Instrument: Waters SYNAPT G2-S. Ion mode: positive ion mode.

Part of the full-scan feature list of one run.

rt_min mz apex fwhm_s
10.92 427.339 8.4e2 17
10.92 836.773 7.7e2 9
10.92 183.160 7.1e2 35
10.92 913.760 6.1e2 36
10.92 681.995 5.8e2 18
10.93 137.092 8.8e2 29
10.93 179.063 7.8e2 67
10.93 831.731 6.9e2 41
10.93 207.136 5.3e2 17
10.93 177.090 4.8e2 7
10.95 524.475 2.3e3 221
10.95 114.103 1.8e3 216
10.95 848.768 1.8e3 210
10.95 191.092 1.1e3 213
10.95 868.742 9.8e2 210
10.95 603.916 6.9e2 9
10.95 593.551 5.6e2 9
10.95 402.357 5.0e2 21
10.95 813.636 4.7e2 14
10.97 876.797 1.2e3 210
10.97 220.119 1.1e3 211
10.97 927.765 6.9e2 35
10.97 736.487 5.5e2 13
10.97 663.871 5.4e2 8
10.97 142.134 5.4e2 16
10.97 910.786 5.0e2 28
10.97 231.099 4.8e2 9
10.99 165.077 1.8e3 218
10.99 208.119 1.1e3 214
10.99 626.423 7.2e2 49
10.99 637.968 5.8e2 12
11.00 563.502 2.4e3 220
11.00 820.671 7.1e2 47
11.00 607.562 5.4e2 7
11.00 614.381 5.4e2 8
11.02 867.739 1.5e3 213
11.02 857.751 1.5e3 215
11.02 823.756 1.4e3 210
11.02 105.954 1.2e3 219
11.02 139.106 6.1e2 23
